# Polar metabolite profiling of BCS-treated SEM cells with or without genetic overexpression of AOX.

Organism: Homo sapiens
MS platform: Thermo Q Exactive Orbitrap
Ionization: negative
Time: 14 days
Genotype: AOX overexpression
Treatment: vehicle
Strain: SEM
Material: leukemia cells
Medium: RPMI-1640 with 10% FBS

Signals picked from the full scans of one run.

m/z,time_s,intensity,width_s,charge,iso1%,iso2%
358.009,818,6.3e4,9,-,-,-
167.038,818,5.9e4,29,-,-,-
342.045,820,8.2e5,12,1,12,-
240.051,820,8.0e5,9,1,12,1
663.116,820,2.7e5,8,1,25,-
424.036,820,1.9e5,9,1,15,-
502.013,820,1.4e5,9,-,-,-
685.100,820,1.2e5,9,1,31,-
284.041,820,7.4e4,9,-,-,-
216.051,820,2.4e5,11,-,-,-
159.528,820,1.8e5,12,-,-,-
444.943,820,1.3e5,12,-,-,-
146.046,820,8.4e4,15,-,-,-
443.941,820,8.2e4,10,-,-,-
386.009,820,6.8e4,14,-,-,-
501.017,820,6.4e4,3,-,-,-
423.040,820,4.9e4,9,-,-,-
128.527,820,4.9e4,9,-,-,-
364.027,821,2.0e5,14,1,12,-
121.029,822,7.6e5,132,-,-,-
80.965,822,3.7e5,26,-,-,-
447.942,822,1.9e5,12,1,17,40
441.943,822,1.1e5,12,-,-,-
358.018,822,9.3e4,11,1,15,-
446.943,822,9.1e4,12,-,-,-
172.062,822,7.5e4,12,-,-,-
445.941,823,1.4e5,12,-,-,-
289.020,823,7.1e4,11,-,-,-
112.988,823,1.9e5,8,-,-,-
112.999,823,6.4e4,322,-,-,-
112.988,829,1.6e5,6,-,-,-
347.026,840,1.3e5,18,-,-,-
114.020,840,8.4e4,325,-,-,-
112.988,842,2.2e5,23,-,-,-
80.965,843,3.8e5,72,-,-,-
178.060,843,9.2e4,22,-,-,-
213.982,845,1.4e5,45,-,-,-
131.083,846,4.8e5,18,-,-,-
379.207,846,1.2e5,13,-,-,-
235.079,846,8.2e4,20,-,-,-
369.198,847,1.3e5,14,1,13,-
195.086,848,2.6e5,22,1,9,-
232.925,848,1.0e5,182,-,-,-
156.078,848,6.3e4,18,-,-,-
182.109,848,6.2e4,18,-,-,-
205.095,849,1.2e5,23,-,-,-
138.093,851,1.7e5,18,-,-,-
237.124,854,1.2e5,320,-,-,-
167.038,857,5.1e4,67,-,-,-
116.928,860,3.3e5,37,-,-,-
272.883,861,1.3e5,34,-,-,-
194.906,862,4.7e5,47,-,-,-
195.906,862,8.8e4,30,-,-,-
394.965,866,9.7e5,5,1,16,8
112.988,868,1.8e5,12,-,-,-
254.982,870,2.8e5,12,-,-,-
112.988,879,1.5e5,6,-,-,-
129.019,887,5.6e5,11,-,-,-
298.914,890,5.3e4,176,-,-,-
112.988,895,1.6e5,16,-,-,-
258.921,896,1.1e5,230,-,-,-
281.249,899,2.4e5,3,1,20,-
279.233,899,1.0e5,3,-,-,-
254.982,899,7.2e4,12,-,-,-
115.076,905,6.9e5,20,-,-,-
129.019,905,5.3e5,17,-,-,-
214.000,905,7.2e4,226,-,-,-
112.988,907,1.5e5,22,-,-,-
238.892,909,1.2e5,14,-,-,-
213.982,919,2.4e5,22,-,-,-
80.965,923,3.6e5,31,-,-,-
112.988,923,1.6e5,14,-,-,-
137.941,924,5.7e4,274,-,-,-
141.002,932,1.1e5,16,-,-,-
444.948,932,9.7e4,17,-,-,-
156.943,933,8.7e4,211,-,-,-
121.029,935,7.3e5,41,-,-,-
351.003,944,5.2e4,17,1,22,32
129.019,944,5.2e5,56,-,-,-
112.988,946,1.5e5,20,-,-,-
406.903,947,1.1e5,134,1,23,-
93.019,949,8.0e4,92,-,-,-
271.987,949,6.4e4,12,-,-,-
115.076,951,7.6e5,81,-,-,-
80.965,952,3.5e5,28,-,-,-
135.945,952,1.4e5,319,-,-,-
152.989,955,2.2e5,256,-,-,-
363.977,958,5.8e4,19,-,-,-
167.038,958,5.7e4,39,-,-,-
328.925,971,1.6e5,168,-,-,-
112.988,972,1.3e5,11,-,-,-
172.958,976,5.6e5,232,-,-,-
154.947,976,1.9e5,232,-,-,-
93.019,983,5.9e4,8,-,-,-
173.958,983,5.5e4,228,-,-,-
279.233,985,6.9e4,4,-,-,-
170.028,986,5.3e4,325,-,-,-
87.045,990,3.1e5,45,-,-,-
129.019,991,4.8e5,33,-,-,-
105.019,991,3.4e5,143,-,-,-
